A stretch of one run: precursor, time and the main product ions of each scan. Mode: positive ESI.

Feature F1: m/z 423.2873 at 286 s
++++ 70-100%: 240.231 423.282
++ 10-30%: 115.075 171.103 185.235 209.052 211.104 225.138 237.038 239.133 241.229 253.144 257.074 313.205 327.155 333.303 345.214 351.238 363.083 407.260 421.219 421.265

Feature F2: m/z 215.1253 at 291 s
++++ 70-100%: 105.054
+++ 30-70%: 162.095
++ 10-30%: 95.087 97.863 99.080 121.099 139.845 140.077 143.984 161.127 169.156 179.070 179.142 185.086 187.104 190.044 190.107 193.131 197.105 199.066 202.116 215.126

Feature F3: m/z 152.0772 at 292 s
++++ 70-100%: 129.063 141.072
+++ 30-70%: 80.888 116.009 120.060 125.046 126.046 132.039 133.113 134.956 138.022 148.019 149.020 150.082 152.073
++ 10-30%: 130.893

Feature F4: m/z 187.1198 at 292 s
++++ 70-100%: 187.118
+++ 30-70%: 145.105 146.103 157.058 163.121
++ 10-30%: 105.036 135.939 136.076 141.093 143.110 164.027 169.096

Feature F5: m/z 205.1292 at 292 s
++++ 70-100%: 205.130
+++ 30-70%: 121.053 132.042 141.086 163.013 169.087 173.114 174.041 193.150 203.091
++ 10-30%: 119.062 125.058 163.086 183.021 187.009 189.165
+ 0-10%: 121.123 173.143 190.016

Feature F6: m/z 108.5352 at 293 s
++++ 70-100%: 98.512
++ 10-30%: 86.005 87.003 97.033 97.517 99.536 100.520 106.533

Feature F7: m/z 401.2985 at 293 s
++++ 70-100%: 254.249
++ 10-30%: 97.993 124.081 157.095 158.151 165.085 171.095 188.963 202.081 224.143 227.135 231.128 255.250 257.098 288.158 314.184 341.170 351.145 356.158 373.096 388.106 399.224

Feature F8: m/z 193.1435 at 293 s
++++ 70-100%: 82.069 83.070 93.070 95.089 168.980 176.040
+++ 30-70%: 91.052 121.108 128.108 133.065 135.035 135.118 138.136 156.138 184.878 186.976 189.039 189.967
++ 10-30%: 154.066
+ 0-10%: 119.017

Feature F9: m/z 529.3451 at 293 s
++++ 70-100%: 124.079
+++ 30-70%: 81.058 89.062 91.056 140.099 165.075 171.111 177.113 188.103 214.124 233.079 236.087 276.154 277.109 288.191 300.106 312.091 315.196 395.215 497.316 526.383 527.311

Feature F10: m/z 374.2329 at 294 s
++++ 70-100%: 374.231
++ 10-30%: 125.098 126.062 126.105 141.129 155.072 156.078 160.986 165.093 167.109 193.164 202.104 254.027 265.101 291.064 305.037 319.083 320.245 333.129 333.157 335.153 346.164

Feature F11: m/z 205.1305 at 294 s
++++ 70-100%: 205.129
+++ 30-70%: 91.054 104.004 107.087 143.091 143.996 166.080 177.006 178.119 193.040
++ 10-30%: 163.941 175.031 178.998 187.093 189.001 189.113 194.083 198.010

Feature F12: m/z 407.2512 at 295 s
++++ 70-100%: 407.255
++ 10-30%: 95.085 117.088 121.095 122.042 124.119 139.051 140.054 159.113 167.060 173.095 176.111 189.045 208.004 212.136 223.124 288.127 300.162 365.161 369.207 392.292 405.240

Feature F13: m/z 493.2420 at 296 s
++++ 70-100%: 493.242
+++ 30-70%: 290.152 491.250 491.330
++ 10-30%: 102.063 133.085 150.089 157.123 189.165 210.120 211.135 239.154 249.103 275.134 283.105 297.042 315.005 409.662 431.186 449.215 460.275 491.296

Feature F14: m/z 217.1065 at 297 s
++++ 70-100%: 217.104
+++ 30-70%: 97.102 101.055 107.083 108.959 147.995 155.069 173.078 176.975 178.998 191.136 203.014 205.062
++ 10-30%: 111.115 130.053 141.188 155.822

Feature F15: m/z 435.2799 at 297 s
++++ 70-100%: 435.276
+++ 30-70%: 125.053 125.091 135.116 139.048 145.107 146.093 149.131 174.091 174.130 175.101 209.087 221.073 227.153 243.111 265.141 322.744 337.201 338.158 400.225 408.689 416.226

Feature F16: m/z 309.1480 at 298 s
++++ 70-100%: 121.101 124.104 201.087 209.121 286.089
+++ 30-70%: 83.082 119.082 128.063 159.080 162.067 171.142 179.067 189.061 193.114 210.111 211.130 236.081 236.117 244.163 260.121 261.186 307.141

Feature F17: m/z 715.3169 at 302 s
++++ 70-100%: 715.309
++ 10-30%: 133.083 264.173 712.350
+ 0-10%: 109.105 163.115 168.100 171.181 177.107 207.034 207.778 221.133 269.176 271.136 313.121 327.195 335.059 335.135 436.204 490.693 670.344 712.416

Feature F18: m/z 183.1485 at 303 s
++++ 70-100%: 141.960 156.151
+++ 30-70%: 126.060 139.070 141.056 156.136 161.964 164.851 165.093 173.083 177.978 183.153
++ 10-30%: 85.098 98.972 113.971 159.964
+ 0-10%: 143.987

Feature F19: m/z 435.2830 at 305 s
++++ 70-100%: 435.282
+++ 30-70%: 139.049 433.253
++ 10-30%: 107.083 128.061 133.067 156.085 173.124 181.122 183.136 184.074 196.146 205.073 217.098 316.147 322.729 344.999 351.163 379.216 417.188 417.696 425.254

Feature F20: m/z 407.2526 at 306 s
++++ 70-100%: 407.253
+++ 30-70%: 187.112 267.242 389.301
++ 10-30%: 95.087 121.041 131.082 134.066 147.046 174.141 209.979 222.151 233.045 245.068 256.269 300.300 319.158 341.232 370.147 390.253 405.282 405.684

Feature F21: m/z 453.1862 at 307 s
++++ 70-100%: 453.181
++ 10-30%: 135.088 140.071 159.002 175.115 199.066 203.167 205.139 213.119 229.141 255.175 281.198 329.174 330.175 331.191 353.152 429.186 432.710 433.302 451.134 451.243 451.253

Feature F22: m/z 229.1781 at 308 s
++++ 70-100%: 229.182
+++ 30-70%: 85.104 128.088 132.991 153.087 156.140 157.098 171.035 181.981 185.019 193.164 205.033 211.170 211.982 212.153 216.115 226.222
++ 10-30%: 164.980 173.127

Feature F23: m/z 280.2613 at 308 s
++++ 70-100%: 280.263
+++ 30-70%: 83.049 191.078 195.028 218.110 236.074 248.227 249.055 253.156 262.222 263.192 264.063
++ 10-30%: 111.122 133.097 163.107 166.093 167.089 179.110 223.100 239.080 247.107 261.238

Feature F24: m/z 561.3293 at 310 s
++++ 70-100%: 561.322
+++ 30-70%: 114.096 143.107 147.097 172.111 211.130 221.133 227.127 238.107 243.121 254.163 280.252 295.185 306.160 371.169 416.267 454.128 488.220 506.247 543.297 552.944 559.315

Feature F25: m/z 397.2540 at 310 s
++++ 70-100%: 122.022 124.119 153.122 155.116 170.090 185.159 202.106 211.130 246.146 247.139 267.120 273.163 285.136 287.065 328.152 341.243 356.668 358.134 371.223 373.228 395.243 395.321

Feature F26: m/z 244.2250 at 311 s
++++ 70-100%: 227.201
+++ 30-70%: 131.116
++ 10-30%: 80.061 102.091 131.088 133.083 133.103 152.061 156.090 169.081 171.100 180.189 186.998 191.092 203.099 205.136 207.147 210.186 223.106 224.131 225.150 227.147

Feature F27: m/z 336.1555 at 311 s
++++ 70-100%: 336.158
+++ 30-70%: 123.114 124.117 136.051
++ 10-30%: 89.064 99.047 125.117 143.029 162.078 167.106 172.111 176.066 233.215 242.143 245.143 249.121 269.159 303.674 313.187 316.263 325.672 334.291

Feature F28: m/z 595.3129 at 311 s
++++ 70-100%: 595.311
+++ 30-70%: 175.133 209.072 211.104 228.965 307.173 407.210 551.295 593.329
++ 10-30%: 123.043 227.144 266.138 267.164 303.189 317.802 324.249 349.177 359.263 439.822 441.274 501.299 569.295

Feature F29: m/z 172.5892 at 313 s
++++ 70-100%: 109.098 132.003
+++ 30-70%: 75.075 103.071 112.079 114.092 128.045 130.997 148.971 155.101
++ 10-30%: 155.145
+ 0-10%: 167.950

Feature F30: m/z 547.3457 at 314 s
++++ 70-100%: 359.242
+++ 30-70%: 102.069 125.094 171.100 217.142 245.137 387.241 529.348 545.387
++ 10-30%: 99.049 111.080 142.080 143.103 181.054 181.116 203.125 237.080 247.178 253.166 266.138 267.192 545.305

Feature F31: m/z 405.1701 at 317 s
++++ 70-100%: 341.147
+++ 30-70%: 87.047 99.041 113.966 138.910 147.118 157.003 181.028 191.109 200.124 205.159 257.160 270.240 275.071 278.149 285.135 303.283 323.129 324.116 341.121 359.147 400.170

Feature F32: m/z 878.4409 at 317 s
++++ 70-100%: 311.131 341.124 439.090
+++ 30-70%: 85.100 97.108 172.946 177.945 190.952 230.248 246.105 259.176 305.107 339.172 359.140 385.275 421.238 510.298 527.323 607.302 613.312 677.513 776.484

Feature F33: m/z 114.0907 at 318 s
++++ 70-100%: 114.091
++ 10-30%: 96.084

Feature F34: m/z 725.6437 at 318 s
++++ 70-100%: 230.248 459.488
++ 10-30%: 231.249 460.489
+ 0-10%: 83.051 118.086 125.097 130.155 141.935 151.114 153.053 191.106 201.127 232.251 241.159 261.135 279.185 289.132 379.204 381.267 593.797 709.435

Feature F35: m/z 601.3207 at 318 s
++++ 70-100%: 189.115 227.127 397.220 598.329 599.328
+++ 30-70%: 119.049 149.092 171.020 193.062 195.097 199.153 209.105 210.120 233.124 311.217 357.224 417.232 438.240 466.741 501.236 583.307 596.945

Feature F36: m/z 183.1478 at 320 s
++++ 70-100%: 156.136
+++ 30-70%: 95.083 97.062 100.074 119.088 123.073 123.109 125.053 139.149 142.965 157.157 167.106 167.147
++ 10-30%: 123.038
+ 0-10%: 145.872

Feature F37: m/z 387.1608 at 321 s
++++ 70-100%: 341.129 359.139
+++ 30-70%: 115.088 154.930 172.939
++ 10-30%: 141.133 161.943 171.119 190.955 192.882 211.158 233.090 251.079 272.847 273.178 296.223 305.103 309.245 323.122 359.214 364.145 377.148

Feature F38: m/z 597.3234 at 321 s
++++ 70-100%: 311.129 597.315
+++ 30-70%: 97.064 119.085 123.084 147.118 199.133 201.093 210.134 211.129 227.126 263.165 267.114 295.188 299.201 327.230 343.148 437.199 487.336 581.383 595.354 595.412

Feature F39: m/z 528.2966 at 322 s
++++ 70-100%: 119.085
+++ 30-70%: 415.210
++ 10-30%: 118.083 120.091 129.050 133.066 135.080 147.062 263.125 281.135 397.198 416.216
+ 0-10%: 89.061 92.032 101.077 173.093 181.100 243.052 247.142 268.267 358.852 399.200

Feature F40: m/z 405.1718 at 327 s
++++ 70-100%: 136.926 340.216 341.132 364.138
+++ 30-70%: 99.074 101.982 133.085 151.072 154.100 172.970 213.929 221.124 277.086 296.186 345.147 355.172 357.100 359.149 377.160 377.233 382.168 385.267

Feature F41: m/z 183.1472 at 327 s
++++ 70-100%: 156.134
+++ 30-70%: 97.974 121.064 123.078 143.993 159.965 165.088 183.147
++ 10-30%: 97.991 113.966 114.957 125.859 143.112 157.135 167.099

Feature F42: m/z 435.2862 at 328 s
++++ 70-100%: 155.072 341.132 435.289
+++ 30-70%: 100.054 111.046 127.075 139.074 151.106 195.103 210.126 221.135 226.141 245.161 310.036 320.697 323.118 327.187 362.231 364.140 373.201 399.267 417.270

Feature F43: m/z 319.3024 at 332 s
++++ 70-100%: 282.282 300.285 319.301
+++ 30-70%: 87.901 93.068 95.087 109.101 112.125 121.092 123.087 125.140 207.165 235.278 252.274 260.303 264.275 265.250 270.280 275.068 301.222 315.065 317.334

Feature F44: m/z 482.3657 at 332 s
++++ 70-100%: 401.288
+++ 30-70%: 99.082 134.965 169.127 175.141 218.116 232.199 257.195 289.211 297.193 307.270 311.203 313.198 321.185 328.270 365.214 402.279 423.180 465.332 466.348 480.257 480.357

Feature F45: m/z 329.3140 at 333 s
++++ 70-100%: 268.262
+++ 30-70%: 149.059 329.312
++ 10-30%: 112.117 151.150 269.264 299.149
+ 0-10%: 105.035 121.097 135.114 161.142 202.182 247.213 253.184 265.029 270.886 271.233 279.158 293.200 293.247 310.260 327.333

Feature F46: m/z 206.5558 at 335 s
++++ 70-100%: 105.033
+++ 30-70%: 195.046
++ 10-30%: 74.915 106.028 112.965 147.082 150.982 160.986 161.991 162.029 178.997 186.042 195.189 197.015 197.051 204.058
+ 0-10%: 149.092 187.155

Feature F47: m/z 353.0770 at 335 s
++++ 70-100%: 280.262
+++ 30-70%: 97.100 121.103 126.147 137.093 181.118 183.111 203.074 269.181 290.205 294.771 305.290 333.132 351.155
++ 10-30%: 101.061 110.066 171.084 227.131 261.217 287.189 319.231 333.219

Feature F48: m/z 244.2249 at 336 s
++++ 70-100%: 244.224
++ 10-30%: 95.083 109.103 111.121 125.088 140.108 161.127 171.095 191.182 198.121 200.079 210.194 226.212 227.150 242.302
+ 0-10%: 139.107 155.073 160.991 183.189 187.174 205.013 209.057

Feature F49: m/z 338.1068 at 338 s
++++ 70-100%: 338.105
+++ 30-70%: 113.096 151.095 177.091 231.215 249.186 281.184 290.941
++ 10-30%: 107.081 143.143 153.082 153.168 223.096 263.201 275.190 279.247 294.147 294.205 298.349 319.189 327.043 336.190

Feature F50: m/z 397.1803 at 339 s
++++ 70-100%: 351.152
+++ 30-70%: 395.326
++ 10-30%: 89.062 153.019 159.120 175.141 178.977 181.060 210.114 229.165 261.042 315.126 333.125 333.144 343.152 351.193 355.150 369.163 374.176 377.291 392.161 395.249

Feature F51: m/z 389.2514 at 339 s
++++ 70-100%: 367.143
+++ 30-70%: 85.105 97.106 113.073 123.012 137.136 149.022 160.084 198.948 201.167 202.968 243.160 253.214 255.240 261.177 279.180 287.186 305.205 351.264 370.279 371.258 385.157

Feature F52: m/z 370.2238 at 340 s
++++ 70-100%: 268.225
+++ 30-70%: 86.060 103.073 112.992 128.072 131.059 135.115 183.139 191.095 223.198 227.201 268.265 269.218 269.258 295.185 319.139 324.206 327.194 345.191 349.169 351.316
++ 10-30%: 325.216

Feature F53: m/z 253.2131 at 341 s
++++ 70-100%: 253.215
+++ 30-70%: 95.085 99.078 111.111 125.093 127.079 131.090 169.122 194.925 207.102 218.204 229.987 235.192 251.104
++ 10-30%: 151.119 163.112 175.149 189.127 207.168 219.203 223.159 227.126

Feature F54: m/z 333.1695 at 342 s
++++ 70-100%: 253.211
++ 10-30%: 99.080 107.050 149.058 154.018 155.113 159.077 200.147 253.279 254.214 279.263 292.152 315.308
+ 0-10%: 123.111 155.158 160.117 183.171 211.811 255.213 284.293 296.281 314.180

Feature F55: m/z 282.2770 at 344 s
++++ 70-100%: 97.103 125.137 137.131 151.160 175.146 179.110 189.165 233.121
+++ 30-70%: 99.045 101.053 145.100 147.080 151.104 165.105 167.142 195.128 235.196 235.232 252.284 265.185 265.218 266.147

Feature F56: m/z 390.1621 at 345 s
++++ 70-100%: 367.143
++ 10-30%: 111.122 149.022 243.157 253.207 254.236 269.177 287.188 288.181 305.186 349.129 385.154 386.157
+ 0-10%: 131.073 143.088 155.101 159.105 179.091 287.028 295.721 333.167 369.135

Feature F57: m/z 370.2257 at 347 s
++++ 70-100%: 268.262
+++ 30-70%: 109.019 115.088 116.092 129.058 141.110 165.093 194.133 199.038 217.066 219.068 242.145 251.199 254.237 306.198 313.240 324.228 330.294 351.208 353.129 368.157 368.292

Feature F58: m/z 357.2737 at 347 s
++++ 70-100%: 355.151
+++ 30-70%: 92.055 95.085 99.039 101.069 121.098 123.116 129.062 130.048 133.106 147.069 163.077 182.156 201.136 203.179 221.156 255.204 263.226 265.215 292.306 326.214 355.264

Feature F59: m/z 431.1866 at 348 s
++++ 70-100%: 367.145
+++ 30-70%: 287.190 385.157
++ 10-30%: 243.159 261.170 305.197 349.136 368.149 386.159
+ 0-10%: 114.090 149.097 225.152 244.169 269.183 314.720 323.202 367.262 369.241 386.201 387.151 390.161 429.289

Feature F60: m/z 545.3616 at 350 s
++++ 70-100%: 99.074 109.105 125.011 158.126 187.022 199.151 201.147 244.157 262.232 287.183 318.217 352.700 387.010 420.903 467.382 489.363 498.477 508.002 515.765 527.330 543.271
+++ 30-70%: 195.117

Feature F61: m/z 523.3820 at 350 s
++++ 70-100%: 157.122
+++ 30-70%: 99.082 115.074 117.089 184.071 215.162 443.308 521.330
++ 10-30%: 125.098 139.112 157.095 198.153 199.170 224.155 233.181 261.158 287.109 443.296 489.490 501.687 503.323 520.344

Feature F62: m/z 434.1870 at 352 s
++++ 70-100%: 411.172
+++ 30-70%: 225.151 331.212 393.159
++ 10-30%: 165.121 223.136 241.148 243.164 261.175 279.179 287.190 297.230 298.240 305.205 313.199 332.217 377.188 394.164 395.147 412.173 429.181 434.189

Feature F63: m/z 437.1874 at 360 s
++++ 70-100%: 135.115 331.212 357.236 437.184
+++ 30-70%: 109.098 141.093 155.096 156.928 158.992 189.037 211.205 213.046 215.204 243.158 259.156 292.153 305.197 309.190 318.245 342.262 355.142 376.242

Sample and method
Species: Homo sapiens
Instrument: maXis
Preparation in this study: Moist swabs (50% ethanol) extracted in ethanol-water 1:1; reverse phase C18 LC, positive electrospray on a maXis Impact HD QTOF; amitriptyline as internal standard.
Run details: clinical group: healthy; extract: ethanol-water (1:1); material: skin swab, ring finger; method: C18 reverse phase, ESI positive, maXis Impact HD
Title: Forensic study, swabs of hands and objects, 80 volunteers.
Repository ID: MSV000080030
